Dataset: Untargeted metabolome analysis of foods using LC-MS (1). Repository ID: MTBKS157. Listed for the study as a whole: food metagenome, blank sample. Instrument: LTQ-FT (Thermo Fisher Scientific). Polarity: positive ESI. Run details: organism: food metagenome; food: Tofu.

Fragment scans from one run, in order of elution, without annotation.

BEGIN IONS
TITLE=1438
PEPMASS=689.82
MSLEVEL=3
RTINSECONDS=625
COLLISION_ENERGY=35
245.2340 9
336.2717 10
365.9988 15
417.1384 17
446.9196 59
454.9611 29
467.1692 10
497.3395 15
507.4791 33
509.2631 21
528.2242 98
566.9611 26
588.7645 10
599.4807 100
600.1834 11
608.9149 23
639.6046 33
680.8546 28
END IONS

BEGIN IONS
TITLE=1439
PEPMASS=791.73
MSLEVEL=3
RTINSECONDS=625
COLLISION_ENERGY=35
393.6804 12
503.3453 5
548.3754 6
578.9346 5
599.8096 41
600.4626 29
621.2586 16
629.1698 29
630.3049 22
655.1734 17
671.1816 9
681.0649 100
690.5168 61
692.3394 6
701.4020 19
702.4158 13
710.7455 74
741.2716 11
END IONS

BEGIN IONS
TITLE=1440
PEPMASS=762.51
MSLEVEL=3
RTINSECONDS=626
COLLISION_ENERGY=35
371.2020 6
428.6349 16
437.8732 48
491.7060 8
507.8914 5
519.7076 24
522.2227 5
550.1768 10
579.8547 5
600.3599 53
660.8525 7
671.2972 6
673.1353 6
681.3837 100
681.9844 70
712.3644 6
743.7114 5
END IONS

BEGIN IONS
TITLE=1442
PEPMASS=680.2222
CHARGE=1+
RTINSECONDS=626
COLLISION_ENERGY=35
306.1495 5
324.1743 100
518.0595 10
END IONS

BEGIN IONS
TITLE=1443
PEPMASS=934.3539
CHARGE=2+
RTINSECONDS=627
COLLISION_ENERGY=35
516.2870 17
762.6613 46
910.7140 100
1408.2936 18
1459.7275 21
1596.3420 15
1720.6897 29
1797.7286 18
1806.8121 35
1813.0380 37
1841.2987 14
1844.8712 18
1846.9830 23
1852.7805 95
1853.4930 32
1854.4885 14
1863.7697 24
1865.9601 41
END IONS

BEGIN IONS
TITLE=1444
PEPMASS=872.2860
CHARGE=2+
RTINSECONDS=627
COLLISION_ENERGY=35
548.2993 16
549.2200 11
599.9969 19
600.8412 10
620.8793 11
629.2512 17
630.1013 22
671.3225 9
681.2753 19
710.4732 44
711.3173 36
762.1325 87
762.8985 33
771.1793 22
782.6277 26
791.2186 26
792.0541 100
1096.3456 13
END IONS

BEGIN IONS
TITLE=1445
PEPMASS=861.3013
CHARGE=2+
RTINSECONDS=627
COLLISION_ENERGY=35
277.9406 53
715.5505 26
748.8970 18
783.7835 42
806.5948 100
814.9527 43
821.9863 16
989.6800 19
1225.3892 13
1574.3054 27
1581.6105 33
1668.7434 8
1681.2032 25
1683.7092 11
1693.6477 23
1705.5074 14
1713.0795 9
1718.3860 18
END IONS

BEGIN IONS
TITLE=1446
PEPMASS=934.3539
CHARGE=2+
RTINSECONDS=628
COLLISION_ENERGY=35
641.2308 6
681.3586 5
868.3484 5
884.2632 4
1398.2158 12
1500.6315 10
1557.8632 10
1559.3094 9
1720.6471 37
1721.3046 100
1779.6686 24
1790.6686 9
1802.5172 8
1820.6019 9
1829.6866 6
1848.6251 8
1857.6379 44
END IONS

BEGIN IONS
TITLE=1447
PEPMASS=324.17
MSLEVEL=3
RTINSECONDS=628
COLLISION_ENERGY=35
162.0576 96
204.1632 5
240.1151 8
288.0989 29
306.0846 100
END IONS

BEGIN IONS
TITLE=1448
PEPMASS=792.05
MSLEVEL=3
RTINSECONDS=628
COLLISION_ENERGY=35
347.0992 15
438.1995 32
438.9813 45
447.7562 32
519.9172 41
549.5518 35
579.4507 50
588.9164 68
620.3470 24
621.0392 18
629.7849 57
681.1819 100
681.9666 41
691.4406 55
710.4910 56
711.6851 73
762.4518 40
782.8006 28
END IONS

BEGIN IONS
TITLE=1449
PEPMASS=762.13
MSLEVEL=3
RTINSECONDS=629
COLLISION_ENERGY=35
388.0444 16
402.3229 24
437.7864 36
479.0333 30
507.0429 5
518.8506 49
533.2763 30
600.3090 48
661.1478 20
671.8383 17
681.0646 100
681.8893 16
689.9411 10
END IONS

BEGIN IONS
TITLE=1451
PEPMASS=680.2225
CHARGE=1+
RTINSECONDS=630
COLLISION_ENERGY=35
306.2027 6
324.1352 100
518.2254 10
END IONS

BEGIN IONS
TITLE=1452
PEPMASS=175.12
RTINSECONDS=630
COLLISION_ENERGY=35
111.9723 7
115.9654 42
129.9785 37
157.0496 91
158.0255 100
END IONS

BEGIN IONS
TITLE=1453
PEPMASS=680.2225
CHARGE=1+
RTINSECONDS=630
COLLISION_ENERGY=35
305.9910 5
324.1379 100
325.2516 60
518.0662 8
613.2683 6
635.1699 10
END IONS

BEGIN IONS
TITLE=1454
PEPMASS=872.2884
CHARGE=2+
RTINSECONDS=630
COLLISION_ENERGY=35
348.2957 17
467.6561 17
531.2034 19
548.4913 52
549.3777 19
600.2333 47
604.7735 22
630.0847 38
681.1912 42
681.9035 29
702.0980 57
710.5869 81
711.3740 51
762.4737 100
791.6584 80
792.5191 46
934.7814 17
1097.0927 17
END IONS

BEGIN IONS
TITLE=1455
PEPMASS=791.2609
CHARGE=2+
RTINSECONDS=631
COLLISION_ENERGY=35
467.2627 17
527.1575 10
548.3008 41
549.0296 10
599.6516 29
620.9229 10
629.5759 34
671.2668 9
680.7803 100
681.4815 38
701.4398 22
702.1008 7
710.2486 83
710.8769 28
748.7388 10
934.2065 19
1097.3772 16
1542.3069 14
END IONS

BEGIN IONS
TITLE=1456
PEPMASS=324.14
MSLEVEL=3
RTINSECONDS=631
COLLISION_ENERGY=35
162.0736 100
204.1790 6
288.1547 20
306.1436 85
END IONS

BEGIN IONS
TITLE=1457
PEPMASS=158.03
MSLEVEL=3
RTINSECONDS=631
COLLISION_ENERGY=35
69.9731 12
111.9475 100
112.8121 7
115.0738 20
116.0248 51
139.9564 10
141.0375 13
END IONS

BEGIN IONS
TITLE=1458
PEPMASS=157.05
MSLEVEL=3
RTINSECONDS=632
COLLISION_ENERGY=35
97.9863 4
111.9273 83
115.0818 18
139.9883 100
END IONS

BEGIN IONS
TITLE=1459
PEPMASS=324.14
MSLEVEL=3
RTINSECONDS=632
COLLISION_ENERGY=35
162.0419 94
185.7122 12
204.0429 10
288.0968 39
306.2454 100
END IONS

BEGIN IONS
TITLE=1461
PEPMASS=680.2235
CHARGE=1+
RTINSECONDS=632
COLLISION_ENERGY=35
288.2525 8
306.1224 8
324.1127 100
596.1846 4
END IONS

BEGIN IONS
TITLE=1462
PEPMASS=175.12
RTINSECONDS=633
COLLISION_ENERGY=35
59.9328 16
111.9729 8
115.9409 48
129.9733 31
139.9963 5
157.0021 89
158.1086 100
END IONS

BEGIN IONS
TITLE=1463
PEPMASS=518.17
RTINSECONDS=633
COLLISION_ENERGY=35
162.0501 100
191.0719 4
324.3807 9
371.6600 4
372.3522 8
382.0002 29
444.8204 10
449.9749 36
472.0719 54
482.2108 6
499.4554 7
500.3665 5
END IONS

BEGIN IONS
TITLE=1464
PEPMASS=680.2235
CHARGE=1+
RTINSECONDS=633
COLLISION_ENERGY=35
306.2048 10
324.1911 100
325.2901 27
518.1210 7
544.7110 8
596.9893 4
613.0209 6
635.1192 22
662.6060 5
END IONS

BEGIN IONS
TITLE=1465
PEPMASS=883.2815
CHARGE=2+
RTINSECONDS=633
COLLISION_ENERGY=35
678.6642 8
730.4803 13
746.7993 11
773.1330 41
782.0109 15
798.4941 26
802.5867 34
803.6263 14
814.5837 10
832.8508 13
833.5291 8
836.8690 9
874.5402 88
1319.4227 8
1522.4894 16
1725.6581 8
1743.6537 100
1744.7366 56
END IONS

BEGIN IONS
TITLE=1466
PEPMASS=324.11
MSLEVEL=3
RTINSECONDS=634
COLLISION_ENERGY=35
162.0594 100
288.2746 25
306.1354 76
END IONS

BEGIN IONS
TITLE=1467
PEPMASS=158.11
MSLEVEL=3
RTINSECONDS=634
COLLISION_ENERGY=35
97.0984 5
111.9385 100
113.0199 8
114.9999 21
116.0313 84
140.9660 33
END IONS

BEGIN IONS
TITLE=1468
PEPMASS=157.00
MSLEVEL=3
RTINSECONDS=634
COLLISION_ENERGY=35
69.9675 4
97.9578 10
111.9044 79
115.0193 27
140.0121 100
END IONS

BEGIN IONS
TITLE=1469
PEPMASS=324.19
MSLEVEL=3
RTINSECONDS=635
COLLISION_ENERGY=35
126.0315 7
162.0642 100
186.2747 22
288.4073 5
293.2480 11
306.2403 41
END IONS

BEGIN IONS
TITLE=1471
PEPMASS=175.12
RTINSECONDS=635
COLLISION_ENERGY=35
59.9578 20
111.9774 6
113.9516 5
115.9724 43
129.9889 29
156.9876 90
158.0064 100
END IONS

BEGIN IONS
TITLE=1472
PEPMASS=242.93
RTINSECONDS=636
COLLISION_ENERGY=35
106.9049 17
174.9041 100
225.0457 19
END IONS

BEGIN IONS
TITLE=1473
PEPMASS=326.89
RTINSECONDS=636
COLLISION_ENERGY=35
180.8490 5
190.9864 37
242.8895 24
258.8812 100
270.1838 8
308.1568 25
309.1981 8
END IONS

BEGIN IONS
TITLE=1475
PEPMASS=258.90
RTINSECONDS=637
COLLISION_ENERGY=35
190.8194 100
END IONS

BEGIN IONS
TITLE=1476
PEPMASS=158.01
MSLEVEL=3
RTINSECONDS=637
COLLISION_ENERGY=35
69.9287 6
112.0757 100
112.9563 5
115.0946 15
115.9790 43
139.9027 12
141.0196 17
END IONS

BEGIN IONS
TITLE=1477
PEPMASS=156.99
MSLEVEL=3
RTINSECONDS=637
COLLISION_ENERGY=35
98.0757 7
111.9525 94
114.9245 19
139.9887 100
END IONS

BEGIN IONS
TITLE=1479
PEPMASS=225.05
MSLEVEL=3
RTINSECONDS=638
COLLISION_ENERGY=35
179.0762 5
183.0766 100
END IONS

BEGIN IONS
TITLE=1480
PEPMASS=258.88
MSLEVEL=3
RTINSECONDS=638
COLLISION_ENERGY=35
122.8338 64
190.7992 100
END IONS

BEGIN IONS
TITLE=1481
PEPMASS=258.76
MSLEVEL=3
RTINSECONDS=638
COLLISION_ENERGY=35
122.8532 65
190.9123 100
END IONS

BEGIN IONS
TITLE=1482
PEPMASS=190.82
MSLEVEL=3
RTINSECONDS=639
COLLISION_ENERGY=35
122.8732 100
END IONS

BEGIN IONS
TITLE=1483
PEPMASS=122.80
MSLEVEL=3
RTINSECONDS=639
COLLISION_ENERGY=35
80.5152 100
END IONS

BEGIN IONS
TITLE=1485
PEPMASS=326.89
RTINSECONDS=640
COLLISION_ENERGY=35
180.8937 7
190.9936 24
236.0900 4
242.9258 23
258.8634 100
280.2580 7
308.1191 58
309.1358 11
END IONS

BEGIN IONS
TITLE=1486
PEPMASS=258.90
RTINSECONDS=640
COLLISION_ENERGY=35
122.8403 68
190.8889 100
END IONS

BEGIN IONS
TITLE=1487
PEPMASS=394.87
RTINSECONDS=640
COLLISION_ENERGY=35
196.8221 10
198.8714 7
219.1060 12
220.0909 22
242.7546 6
258.8063 100
311.0357 8
326.9289 41
336.3709 8
END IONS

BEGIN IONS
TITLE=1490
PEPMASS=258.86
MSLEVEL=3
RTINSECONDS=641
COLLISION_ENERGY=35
122.8465 54
174.9821 4
190.8805 100
END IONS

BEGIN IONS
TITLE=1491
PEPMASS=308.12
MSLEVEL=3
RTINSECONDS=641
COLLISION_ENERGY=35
82.7622 4
120.2136 4
224.4537 11
236.1138 66
246.1685 23
262.2076 38
264.3045 45
280.2536 100
290.2627 27
END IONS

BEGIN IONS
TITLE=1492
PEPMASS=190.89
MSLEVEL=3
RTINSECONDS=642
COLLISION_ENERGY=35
122.7912 100
END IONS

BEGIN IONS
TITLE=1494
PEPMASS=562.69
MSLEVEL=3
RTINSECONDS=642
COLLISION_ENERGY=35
343.1818 7
383.2485 5
394.7017 6
410.5526 32
425.8436 7
426.8254 17
478.7980 100
492.1204 5
493.8785 7
494.8672 34
END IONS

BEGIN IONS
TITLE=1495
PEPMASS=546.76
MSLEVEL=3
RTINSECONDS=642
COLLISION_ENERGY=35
258.7560 11
274.7028 9
394.8637 58
410.7012 65
443.2753 6
462.7816 69
478.7961 100
END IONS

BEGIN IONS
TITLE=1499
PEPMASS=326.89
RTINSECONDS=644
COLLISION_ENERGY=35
190.7913 5
236.1087 6
242.9487 5
258.8124 26
280.1585 11
308.1387 100
309.2176 7
END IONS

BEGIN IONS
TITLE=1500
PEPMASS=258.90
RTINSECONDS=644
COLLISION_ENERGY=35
190.8327 100
END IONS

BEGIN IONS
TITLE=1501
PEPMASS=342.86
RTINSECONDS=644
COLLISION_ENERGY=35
207.0373 7
258.7604 57
274.8207 68
296.1096 4
324.1072 100
325.1448 9
END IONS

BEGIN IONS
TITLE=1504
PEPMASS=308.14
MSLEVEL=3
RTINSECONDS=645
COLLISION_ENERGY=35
236.1806 44
246.1508 18
262.1223 45
264.3225 18
280.1689 100
281.2173 4
290.1979 30
END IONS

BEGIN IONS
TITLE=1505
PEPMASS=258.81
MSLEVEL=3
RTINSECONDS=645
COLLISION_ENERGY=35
122.9409 33
190.8192 100
END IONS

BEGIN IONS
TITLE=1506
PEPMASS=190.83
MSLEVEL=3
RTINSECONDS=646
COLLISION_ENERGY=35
122.8047 100
END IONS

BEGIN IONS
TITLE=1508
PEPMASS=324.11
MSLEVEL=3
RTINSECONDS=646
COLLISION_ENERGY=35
223.1765 6
252.1319 52
296.1686 100
306.3923 5
END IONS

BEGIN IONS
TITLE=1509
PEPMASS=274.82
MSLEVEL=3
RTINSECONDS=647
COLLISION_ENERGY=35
122.8742 13
190.8557 100
206.8599 60
END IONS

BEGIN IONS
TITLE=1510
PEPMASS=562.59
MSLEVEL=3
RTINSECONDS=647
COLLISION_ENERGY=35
190.9833 4
410.5903 16
426.5479 19
478.6618 100
494.1829 9
494.7883 24
END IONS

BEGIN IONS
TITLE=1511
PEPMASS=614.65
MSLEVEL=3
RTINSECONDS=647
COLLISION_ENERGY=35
212.9106 5
394.7114 7
410.8865 12
462.0297 12
462.9911 27
478.1386 40
478.8165 100
528.1728 28
529.4172 18
530.1387 23
531.0154 31
545.9957 61
546.9527 62
567.9443 6
END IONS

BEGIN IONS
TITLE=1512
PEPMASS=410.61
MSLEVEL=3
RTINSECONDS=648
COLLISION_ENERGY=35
190.7135 6
230.9295 8
258.8393 31
274.8041 100
319.1091 5
342.8745 20
END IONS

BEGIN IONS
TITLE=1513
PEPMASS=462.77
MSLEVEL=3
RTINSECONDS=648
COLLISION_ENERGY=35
242.9002 7
258.8326 8
326.7793 47
378.7910 22
394.6980 100
END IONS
